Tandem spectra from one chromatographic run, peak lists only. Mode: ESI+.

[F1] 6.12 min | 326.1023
303.063: 5
227.056: 4
226.057: 5
225.057: 7
207.046: 4
201.041: 4
200.045: 4
199.041: 10
181.032: 8
150.059: 11
149.059: 100
106.037: 4
105.032: 70
95.050: 8
77.038: 5

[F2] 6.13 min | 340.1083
340.108: 2
338.103: 85
337.098: 14
283.022: 24
267.009: 3
265.014: 8
239.997: 3
238.996: 20
230.992: 8
226.979: 3
220.986: 5
213.016: 3
212.981: 18
211.987: 2
195.007: 12
194.972: 3
176.998: 6
168.992: 9
164.990: 3
163.073: 9
150.982: 23
150.063: 8
149.057: 81
132.972: 3
106.034: 4
105.033: 100
95.049: 6
77.038: 3

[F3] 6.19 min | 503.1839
501.326: 4
337.125: 2
282.078: 5
261.105: 3
193.083: 4
163.073: 3
150.061: 11
149.058: 100
105.032: 14
99.044: 3

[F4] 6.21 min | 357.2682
355.277: 4
355.206: 5
337.201: 3
285.065: 3
229.231: 3
228.229: 17
215.021: 3
167.064: 4
163.073: 5
149.057: 7
147.074: 28
131.050: 5
130.048: 100
129.064: 14
105.033: 8
101.071: 5
85.101: 4
85.047: 2
84.044: 19
83.063: 4

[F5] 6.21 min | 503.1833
501.284: 4
345.198: 2
337.122: 2
262.108: 3
261.105: 8
193.084: 5
163.073: 7
150.061: 14
149.058: 100
105.032: 16

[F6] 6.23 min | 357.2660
355.215: 9
228.230: 10
163.075: 10
149.058: 10
147.075: 29
131.050: 6
130.048: 100
129.063: 18
105.031: 8
84.044: 20

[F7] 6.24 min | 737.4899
737.490: 100
735.474: 1
735.310: 2
734.309: 6
675.298: 1
674.287: 3
614.270: 2
337.098: 1

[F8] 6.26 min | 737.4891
737.489: 100
735.484: 2
735.378: 1
735.308: 2
734.427: 1
734.303: 7
674.292: 2
614.265: 1
554.223: 1
423.199: 1
227.127: 1
175.032: 1
157.096: 1
117.066: 1
93.068: 1

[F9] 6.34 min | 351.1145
351.115: 100
233.068: 4
195.121: 5

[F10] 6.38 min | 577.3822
577.382: 100
575.337: 2
366.133: 1
365.131: 4
339.102: 2
338.102: 16
337.099: 64
275.120: 1
267.151: 2
262.107: 6
261.105: 36
233.074: 1
133.084: 1

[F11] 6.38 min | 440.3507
381.180: 18
283.172: 25
233.073: 62
180.988: 100
177.108: 21
162.975: 23
152.990: 26
149.056: 35
141.051: 16
133.085: 31
111.076: 17
89.060: 32

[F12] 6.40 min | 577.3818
577.382: 100
575.303: 2
365.131: 5
339.111: 2
338.103: 15
337.099: 80
267.152: 2
263.111: 2
262.107: 6
261.106: 44
149.055: 2

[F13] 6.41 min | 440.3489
381.182: 40
239.142: 36
235.032: 31
233.072: 74
198.995: 48
180.987: 100
177.109: 40
152.993: 32
149.059: 65
133.086: 52
105.031: 28
89.059: 39

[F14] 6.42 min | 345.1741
345.175: 100
290.117: 6
289.111: 50
233.049: 12
215.039: 8
190.951: 7
172.939: 8
163.071: 39
158.977: 4
154.929: 4
149.058: 9
136.915: 3
106.035: 3
105.032: 35

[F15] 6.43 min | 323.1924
211.067: 3
155.007: 14
138.000: 3
136.997: 100
109.003: 11

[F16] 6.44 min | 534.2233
532.358: 3
531.356: 6
417.146: 3
351.137: 3
347.103: 4
194.087: 2
193.082: 9
150.061: 9
149.057: 100
113.058: 5
105.032: 7

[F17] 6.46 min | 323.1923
211.071: 5
155.008: 11
138.000: 4
136.997: 100
109.003: 11

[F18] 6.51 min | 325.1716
223.070: 5
215.018: 5
213.047: 6
211.069: 3
197.006: 4
195.078: 4
179.082: 3
178.999: 2
156.987: 69
155.007: 13
138.976: 42
138.000: 3
136.997: 100
116.992: 2
110.982: 11
109.003: 11
105.032: 2
98.983: 26

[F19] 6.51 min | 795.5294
795.529: 100
793.946: 1
793.457: 2
377.222: 1
265.092: 1
177.107: 1
133.084: 1

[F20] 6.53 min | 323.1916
215.020: 4
211.070: 4
178.996: 2
156.986: 25
155.007: 14
138.977: 12
138.002: 4
136.997: 100
109.004: 8
98.982: 8

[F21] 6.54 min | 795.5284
795.528: 100
793.946: 1
793.458: 2
792.949: 1
792.570: 1
792.444: 1
775.536: 1
365.129: 1
177.106: 1
133.082: 1
89.059: 1

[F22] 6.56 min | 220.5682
216.024: 7
215.019: 100
209.024: 5
198.009: 5
197.009: 65
187.001: 5
178.998: 36
168.990: 19
165.985: 4
164.963: 6
160.988: 19
150.983: 35
132.970: 4
130.976: 6
117.002: 7
106.037: 9
105.033: 78
95.048: 18
77.037: 8

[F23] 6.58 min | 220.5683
217.027: 5
215.017: 100
209.022: 5
198.013: 7
197.008: 55
178.999: 31
168.996: 6
160.987: 14
150.982: 26
130.978: 5
116.999: 7
106.037: 7
105.032: 72
95.051: 5
77.040: 5
56.966: 5

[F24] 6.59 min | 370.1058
253.010: 33
242.240: 9
215.016: 10
212.981: 9
209.019: 7
164.077: 9
163.072: 50
156.985: 8
150.981: 12
147.072: 10
130.048: 31
105.032: 100

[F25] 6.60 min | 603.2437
367.133: 2
366.132: 20
365.129: 100
262.108: 13
261.104: 96

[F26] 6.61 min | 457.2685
457.268: 100
455.263: 1
313.160: 1
291.152: 1
277.096: 1
247.128: 1
215.021: 1
164.071: 1
163.071: 1
149.053: 1
117.069: 1
105.035: 2

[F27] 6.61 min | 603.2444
601.355: 2
367.135: 4
366.132: 20
365.128: 100
262.108: 14
261.104: 99
259.089: 2

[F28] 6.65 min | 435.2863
433.284: 4
423.160: 4
405.156: 9
317.190: 8
261.120: 6
217.103: 11
215.017: 4
178.999: 4
173.079: 17
164.131: 5
163.130: 18
163.074: 8
163.055: 4
157.082: 19
156.071: 10
155.067: 100
155.022: 4
145.120: 9
139.074: 7
127.072: 3
113.061: 4
111.041: 14
107.067: 9
105.030: 14
101.092: 8
89.060: 15

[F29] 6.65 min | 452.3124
449.276: 9
331.145: 10
317.189: 19
313.157: 10
295.065: 14
261.129: 7
255.154: 9
217.103: 13
197.008: 6
180.985: 5
178.995: 6
173.075: 18
164.131: 5
163.129: 27
163.071: 7
163.023: 7
157.081: 19
156.072: 11
155.067: 100
154.087: 6
149.056: 13
145.118: 16
133.094: 5
111.041: 7
107.070: 6
105.031: 13
101.094: 4
89.057: 10

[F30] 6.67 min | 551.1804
548.371: 4
193.081: 7
150.060: 10
149.057: 100
105.031: 9

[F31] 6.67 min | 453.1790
453.178: 100
450.285: 2
331.149: 4
317.190: 4
313.159: 3
295.061: 3
273.163: 2
255.151: 2
215.021: 5
197.011: 2
173.076: 3
163.127: 3
163.073: 2
157.084: 4
155.066: 17
149.056: 5
145.120: 4
111.042: 4
105.032: 7

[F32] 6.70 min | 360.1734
215.018: 14
197.008: 10
178.998: 6
164.075: 9
163.072: 100
160.986: 2
106.035: 7
105.032: 90

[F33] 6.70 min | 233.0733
217.022: 2
216.021: 9
215.018: 100
211.023: 3
201.002: 2
199.010: 2
198.012: 7
197.008: 73
180.003: 3
178.998: 43
163.072: 2
160.987: 15
116.998: 3
106.035: 6
105.032: 65
95.048: 8
77.039: 3
56.968: 2

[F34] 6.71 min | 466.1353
399.103: 11
381.092: 5
362.123: 12
312.037: 6
311.038: 35
296.067: 11
295.065: 100
293.027: 13
285.061: 17
283.024: 6
267.046: 16
267.015: 5
215.019: 30
197.008: 14
181.035: 9
178.997: 10
164.076: 6
163.070: 14
163.024: 17
160.987: 5
149.055: 25
145.019: 6
124.083: 5
105.032: 72

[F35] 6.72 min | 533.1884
522.139: 11
521.136: 34
505.132: 5
504.130: 31
503.127: 95
400.106: 14
399.103: 58
382.096: 3
381.093: 19
363.122: 12
362.119: 93
359.072: 5
341.062: 4
319.043: 4
313.088: 4
301.102: 35
295.079: 4
240.085: 5
215.018: 15
209.061: 4
197.008: 9
178.998: 7
164.075: 12
163.072: 100
160.988: 3
149.056: 4
106.035: 7
105.032: 84

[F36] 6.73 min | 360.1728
215.018: 16
197.007: 10
178.998: 7
164.075: 9
163.072: 100
160.987: 3
106.035: 7
105.032: 91

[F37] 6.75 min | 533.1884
522.139: 10
521.136: 31
505.130: 7
504.130: 28
503.126: 93
400.106: 12
399.103: 63
382.096: 4
381.092: 17
363.123: 10
362.119: 90
359.071: 3
341.061: 4
319.041: 4
313.087: 4
301.102: 35
295.078: 4
249.089: 3
240.085: 5
215.017: 16
209.060: 5
197.007: 10
178.998: 7
164.075: 11
163.072: 100
149.056: 6
106.035: 8
105.032: 89

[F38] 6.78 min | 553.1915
553.192: 100
551.308: 3
550.800: 3
550.318: 2
432.162: 3
431.158: 15
362.118: 2
334.090: 4
333.087: 23
243.090: 2
233.074: 2
193.080: 8
177.103: 2
163.073: 7
151.060: 2
150.059: 7
149.057: 87
147.077: 2
133.082: 2
106.050: 3
105.031: 13
89.060: 3

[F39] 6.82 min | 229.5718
217.019: 3
216.023: 5
215.016: 100
198.014: 6
197.008: 63
184.000: 4
178.997: 37
163.068: 3
160.986: 15
117.001: 2
107.075: 3
106.036: 3
105.032: 64
95.049: 9
77.039: 7
56.965: 3

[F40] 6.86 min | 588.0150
539.266: 9
495.240: 23
451.217: 31
408.193: 7
407.190: 29
363.165: 12
292.224: 7
291.223: 26
248.201: 9
247.197: 46
242.278: 9
221.131: 10
177.106: 46
166.086: 10
165.085: 20
155.094: 9
147.075: 19
146.089: 18
144.072: 16
133.081: 100
131.064: 7
124.077: 33
121.061: 65
102.065: 31
89.057: 54
87.041: 12
85.099: 9
80.053: 13

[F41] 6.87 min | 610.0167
608.330: 92
607.997: 100
495.240: 13
452.220: 4
451.216: 21
408.199: 5
407.191: 18
363.164: 4
291.221: 15
248.202: 6
247.198: 22
221.131: 7
188.097: 5
177.107: 32
166.085: 14
165.084: 9
147.074: 8
146.090: 8
144.072: 21
133.081: 50
131.065: 5
124.076: 12
121.061: 25
102.065: 14
89.057: 27
87.042: 6
85.101: 5

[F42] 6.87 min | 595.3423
593.656: 84
593.322: 100
539.262: 4
495.241: 9
451.217: 15
408.194: 4
407.191: 15
363.170: 5
291.222: 14
248.200: 4
247.197: 23
221.130: 7
188.098: 4
177.106: 21
166.085: 6
165.086: 11
155.094: 5
147.074: 10
146.089: 10
144.073: 14
133.082: 43
124.077: 15
121.061: 22
102.065: 12
89.057: 25
87.042: 5
85.100: 4
80.054: 5

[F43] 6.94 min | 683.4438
681.917: 10
681.416: 29
680.912: 64
680.410: 85
451.237: 9
407.208: 7
292.241: 8
291.237: 38
248.213: 10
247.209: 57
221.142: 10
177.115: 43
166.094: 9
165.094: 20
155.102: 15
149.098: 9
147.083: 14
146.096: 12
144.080: 8
134.091: 6
133.088: 100
124.083: 28
121.067: 36
102.070: 20
89.062: 41
87.046: 8
85.103: 5
80.057: 8

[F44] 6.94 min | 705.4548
703.930: 13
703.428: 38
702.925: 72
702.424: 99
495.264: 7
451.237: 11
407.211: 8
292.240: 11
291.237: 43
248.213: 12
247.210: 57
221.142: 13
177.116: 45
175.100: 7
166.094: 13
165.093: 18
155.102: 17
149.097: 8
147.083: 16
146.096: 14
144.079: 15
133.088: 100
131.072: 7
124.083: 27
121.067: 32
102.070: 22
89.062: 40
87.046: 9

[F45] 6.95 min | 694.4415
691.912: 10
691.406: 18
669.387: 10
539.290: 13
496.270: 12
495.265: 38
452.240: 14
451.238: 49
408.215: 12
407.210: 51
363.183: 16
292.240: 11
291.237: 62
273.227: 9
248.214: 16
247.209: 73
221.142: 20
188.107: 17
177.115: 51
175.100: 11
166.093: 35
165.094: 16
147.083: 19
144.080: 51
133.088: 100
131.073: 9
121.066: 23
89.062: 47

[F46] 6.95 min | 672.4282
669.395: 15
647.376: 8
539.294: 14
496.266: 11
495.266: 42
452.243: 16
451.238: 59
408.215: 13
407.211: 53
363.184: 22
292.241: 11
291.237: 52
248.212: 15
247.210: 73
221.143: 15
188.107: 14
177.115: 48
166.093: 27
165.094: 15
163.114: 9
149.100: 11
147.083: 23
144.079: 37
133.088: 100
121.067: 28
89.062: 46
87.047: 11
85.103: 8

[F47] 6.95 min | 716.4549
713.925: 13
713.421: 27
691.904: 12
691.402: 12
539.291: 13
496.269: 12
495.264: 29
452.241: 15
451.239: 45
407.211: 43
363.183: 17
292.238: 13
291.236: 58
273.225: 12
248.212: 14
247.210: 66
221.141: 15
188.105: 14
177.115: 53
166.093: 39
165.094: 20
149.099: 11
147.083: 18
144.080: 43
133.088: 100
131.072: 10
121.067: 23
89.062: 45

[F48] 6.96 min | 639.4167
637.887: 10
637.387: 34
636.886: 66
636.384: 100
495.264: 6
451.238: 9
407.212: 8
292.241: 6
291.236: 29
248.214: 9
247.210: 43
221.143: 6
177.116: 32
166.093: 8
165.093: 16
155.102: 11
149.099: 6
147.083: 15
146.096: 9
144.080: 8
133.088: 76
124.083: 19
121.067: 36
102.069: 19
89.062: 32
87.046: 7
85.104: 6
80.057: 6

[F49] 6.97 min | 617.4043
615.875: 10
615.373: 28
614.872: 59
614.370: 100
558.027: 7
540.015: 18
477.999: 6
451.239: 8
407.213: 7
292.241: 6
291.237: 22
248.213: 8
247.210: 35
221.142: 5
177.115: 24
166.094: 7
165.093: 14
155.103: 8
149.097: 6
147.083: 12
146.096: 9
144.080: 8
133.088: 58
124.083: 18
121.067: 32
102.070: 14
89.062: 27
80.058: 6

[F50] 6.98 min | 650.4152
647.884: 10
647.383: 14
625.363: 12
539.294: 18
496.268: 12
495.264: 39
452.241: 18
451.238: 65
408.215: 14
407.211: 55
363.184: 26
292.239: 10
291.237: 54
248.214: 13
247.210: 73
221.143: 17
188.105: 13
184.076: 10
177.115: 56
175.100: 10
166.093: 29
165.093: 23
149.099: 11
147.083: 19
144.079: 39
133.088: 100
121.067: 26
89.062: 47

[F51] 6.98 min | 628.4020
625.373: 19
625.046: 12
603.346: 12
539.293: 16
496.265: 12
495.266: 47
452.242: 15
451.238: 72
408.214: 14
407.211: 62
363.184: 22
292.240: 9
291.237: 54
248.214: 17
247.210: 83
225.132: 9
221.142: 17
188.105: 12
177.115: 47
166.093: 30
165.094: 18
149.100: 14
147.083: 20
144.080: 44
133.088: 100
121.067: 30
89.063: 45
85.104: 11

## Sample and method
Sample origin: Homo sapiens
MS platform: maXis
Preparation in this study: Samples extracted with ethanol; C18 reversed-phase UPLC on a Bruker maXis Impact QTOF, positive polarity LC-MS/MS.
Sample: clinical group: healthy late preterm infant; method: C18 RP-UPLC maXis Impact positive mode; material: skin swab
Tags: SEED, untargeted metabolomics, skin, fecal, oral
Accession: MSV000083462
